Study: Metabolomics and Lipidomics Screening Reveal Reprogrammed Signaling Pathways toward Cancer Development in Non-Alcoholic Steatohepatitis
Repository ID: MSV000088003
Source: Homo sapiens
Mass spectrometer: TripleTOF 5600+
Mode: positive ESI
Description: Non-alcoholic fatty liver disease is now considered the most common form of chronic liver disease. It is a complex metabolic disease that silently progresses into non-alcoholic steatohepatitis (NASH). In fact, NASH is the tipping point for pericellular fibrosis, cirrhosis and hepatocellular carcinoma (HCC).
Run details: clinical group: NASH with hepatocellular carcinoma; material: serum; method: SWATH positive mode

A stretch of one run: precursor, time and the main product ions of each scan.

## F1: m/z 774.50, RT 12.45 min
mz,intensity (%)
488.291,100
504.271,93
542.227,51
120.079,36
758.199,36
766.403,35
760.213,34
764.423,32
763.406,32
159.090,32
762.430,30
769.402,28
505.278,28
315.133,26
412.280,25
770.407,25
771.411,24
767.191,23

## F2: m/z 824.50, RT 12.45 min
mz,intensity (%)
504.270,100
488.298,55
813.406,46
542.224,41
505.268,29
811.393,25
808.332,22
129.101,21
818.428,20
412.287,20
814.435,20
159.089,19
526.252,19
805.423,19
807.402,18
466.316,18
817.439,17
120.078,17

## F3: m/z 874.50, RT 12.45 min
mz,intensity (%)
504.268,100
542.221,51
863.463,29
505.283,28
855.388,25
857.445,23
854.408,21
853.912,21
860.253,21
488.296,21
762.913,20
858.488,20
857.506,20
867.477,20
852.102,19
506.271,19
865.416,19
859.415,19

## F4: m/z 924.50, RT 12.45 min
mz,intensity (%)
466.315,100
430.293,39
412.285,32
467.319,27
448.305,27
431.298,14
449.306,10
504.269,10
413.287,10
483.341,8
337.252,5
468.322,4
488.293,4
908.219,4
484.348,3
505.267,3
905.444,3
913.598,3

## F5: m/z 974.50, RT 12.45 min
mz,intensity (%)
504.273,100
969.580,78
970.585,51
505.278,39
953.609,38
488.301,32
971.586,26
954.611,21
506.276,18
972.597,12
955.611,11
489.303,10
933.631,8
526.254,6
507.272,5
950.650,4
934.638,4
466.320,3

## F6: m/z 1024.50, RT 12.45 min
mz,intensity (%)
1007.537,100
542.229,59
1008.527,56
1009.530,36
504.273,35
543.226,20
1013.549,20
1010.534,18
505.275,14
544.236,14
1014.554,11
1011.600,11
466.314,10
1001.590,9
1003.540,9
1021.542,9
488.302,9
1006.205,8

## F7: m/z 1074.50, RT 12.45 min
mz,intensity (%)
504.269,100
466.316,36
1045.479,34
542.228,31
488.290,29
1030.512,27
505.268,26
1066.552,24
1053.277,24
1044.657,23
1070.551,22
1047.490,22
1068.832,21
1043.510,21
1029.519,21
1056.511,20
1062.136,20
1067.510,20

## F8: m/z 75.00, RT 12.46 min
mz,intensity (%)
59.050,100
61.033,15
53.004,13
69.044,12
60.082,10
53.039,8
67.056,7
73.067,7
60.049,7
70.062,6
55.053,6
58.027,5
72.044,4
56.049,3

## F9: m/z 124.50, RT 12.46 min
mz,intensity (%)
118.086,100
58.065,68
59.049,40
65.039,30
119.087,27
73.064,24
91.054,24
77.038,17
122.096,16
121.026,16
108.078,15
80.051,13
59.073,11
51.021,10
115.051,10
57.071,9
79.052,9
84.964,8

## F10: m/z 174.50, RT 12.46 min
mz,intensity (%)
149.023,100
134.060,66
135.042,62
162.114,51
93.071,51
163.041,47
162.056,44
91.055,38
152.062,38
65.039,37
165.067,35
163.118,35
167.082,34
105.069,33
158.157,32
170.094,31
135.086,29
133.104,29

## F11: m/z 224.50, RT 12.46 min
mz,intensity (%)
149.023,100
205.157,83
161.133,44
220.182,43
121.065,36
159.066,35
95.084,33
79.052,31
209.145,30
93.068,29
131.082,29
55.053,29
214.177,28
217.108,28
208.166,27
67.054,27
206.162,26
129.065,24

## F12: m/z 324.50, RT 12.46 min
mz,intensity (%)
314.233,100
315.135,96
314.153,69
296.140,43
229.096,40
269.133,38
255.111,35
275.102,33
297.133,31
85.028,27
307.127,25
313.156,24
315.233,23
241.099,23
319.241,20
227.118,19
279.123,19
179.071,18

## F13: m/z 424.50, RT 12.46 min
mz,intensity (%)
412.283,100
337.251,57
413.288,44
319.242,26
338.254,17
414.296,16
209.131,12
227.142,9
158.080,9
213.163,9
320.241,8
199.147,8
185.126,6
211.147,6
415.298,5
225.163,5
227.177,5
159.115,5

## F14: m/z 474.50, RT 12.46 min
mz,intensity (%)
412.282,100
413.287,54
430.293,47
337.250,46
431.298,42
466.312,33
448.303,26
319.240,21
414.293,19
467.319,18
338.254,16
449.308,13
227.143,10
432.303,10
209.132,8
320.243,7
213.162,6
468.319,6

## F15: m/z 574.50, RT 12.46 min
mz,intensity (%)
526.248,100
559.158,58
542.224,53
557.228,53
373.217,39
560.162,38
554.255,37
517.244,32
561.250,30
555.246,30
504.276,27
567.295,25
325.213,24
566.315,24
357.281,23
571.265,23
556.248,23
558.244,23

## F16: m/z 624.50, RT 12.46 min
mz,intensity (%)
414.302,100
610.168,94
608.135,76
432.313,70
542.223,67
399.322,66
611.187,51
355.067,48
381.311,41
417.338,39
450.319,39
415.304,35
543.231,31
433.314,29
612.173,28
526.250,26
608.333,25
609.131,23

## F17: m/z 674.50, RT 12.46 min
mz,intensity (%)
667.347,100
664.308,89
665.304,68
542.228,49
668.348,39
651.347,27
669.349,27
653.303,24
661.293,24
663.270,20
529.211,19
491.313,16
651.277,15
526.251,14
544.228,14
666.322,14
650.340,14
543.233,13

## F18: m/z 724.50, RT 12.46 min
mz,intensity (%)
703.192,100
721.206,92
704.205,72
542.225,53
499.115,49
722.213,46
701.211,45
709.265,45
710.161,42
705.299,36
255.113,34
705.210,33
702.233,28
719.228,27
515.111,26
488.296,23
721.349,21
710.377,21

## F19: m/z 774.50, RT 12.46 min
mz,intensity (%)
504.265,100
488.293,90
542.225,65
758.201,46
770.398,38
315.129,32
766.412,30
764.387,30
120.078,28
543.221,27
765.236,26
412.285,25
763.393,25
159.092,24
750.381,24
769.377,24
763.442,24
759.207,24

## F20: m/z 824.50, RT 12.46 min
mz,intensity (%)
504.270,100
488.298,50
542.223,38
813.397,31
805.433,28
807.345,26
159.089,25
815.460,23
120.078,23
822.446,22
505.267,21
817.452,19
773.394,18
806.434,18
807.686,18
466.313,17
129.100,17
819.520,17

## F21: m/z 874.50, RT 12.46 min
mz,intensity (%)
504.276,100
542.227,43
857.438,41
505.277,36
862.444,28
488.297,25
855.070,23
412.290,22
159.091,21
854.861,21
866.451,21
854.530,21
860.486,19
868.509,18
854.194,18
860.941,18
854.400,18
858.455,17

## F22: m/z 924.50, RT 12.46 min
mz,intensity (%)
466.314,100
430.292,47
448.303,38
412.283,33
467.319,31
431.296,17
413.287,14
449.308,11
504.269,9
468.319,6
483.343,6
907.271,6
337.251,6
542.231,5
488.296,5
911.425,4
907.431,4
915.422,4

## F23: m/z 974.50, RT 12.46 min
mz,intensity (%)
504.271,100
969.577,77
505.275,54
970.584,51
953.606,50
488.299,33
954.610,32
971.589,30
506.273,24
955.608,13
972.582,12
489.303,12
526.255,7
933.624,5
507.267,5
527.253,4
972.686,3

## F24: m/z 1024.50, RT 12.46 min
mz,intensity (%)
1007.545,100
542.224,76
1008.541,53
1009.535,50
1013.545,30
543.228,25
504.269,24
544.223,14
1006.265,13
1014.537,12
1011.557,11
1010.564,10
1006.116,9
1012.291,8
1001.477,8
1004.975,8
1006.692,8
1015.842,8

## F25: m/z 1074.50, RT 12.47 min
mz,intensity (%)
504.273,100
505.281,38
1067.480,38
1063.493,37
1061.500,36
466.315,35
1055.843,34
1053.502,34
1050.518,33
1072.516,30
1057.289,30
1044.399,29
542.231,29
488.304,29
1064.611,28
1065.445,28
1041.999,28
1065.597,27

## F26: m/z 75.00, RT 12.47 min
mz,intensity (%)
59.050,100
61.033,22
53.002,22
67.049,17
53.038,11
69.043,9
58.033,8
72.079,8
70.066,7
65.040,7
72.044,6
60.051,5
60.081,5
50.014,4
55.053,3
51.022,3

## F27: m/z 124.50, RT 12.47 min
mz,intensity (%)
118.087,100
58.065,45
59.050,43
65.039,28
73.064,27
72.080,22
114.091,22
121.028,20
91.054,15
93.058,12
70.066,12
59.071,12
122.097,11
108.081,11
55.054,11
77.038,10
56.050,10
119.089,10

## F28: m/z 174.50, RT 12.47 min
mz,intensity (%)
149.023,100
163.039,82
162.058,65
135.044,59
79.053,49
133.066,47
170.096,47
158.095,46
73.064,42
93.070,41
157.098,40
158.155,39
134.059,38
77.041,37
142.074,36
162.113,36
55.054,33
153.072,32

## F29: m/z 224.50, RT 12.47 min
mz,intensity (%)
149.021,100
205.157,83
95.083,49
214.177,37
159.064,35
161.131,35
81.068,33
220.180,31
217.104,30
219.170,28
67.053,27
208.168,26
203.137,26
165.056,26
117.062,25
207.169,24
93.069,24
91.052,24

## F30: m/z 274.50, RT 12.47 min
mz,intensity (%)
149.021,100
255.110,13
150.024,12
205.086,11
209.114,8
167.072,6
179.068,6
251.127,5
227.113,5
257.157,5
121.025,4
244.049,4
202.040,4
263.108,4
239.152,4
151.073,3
270.278,3
237.110,3
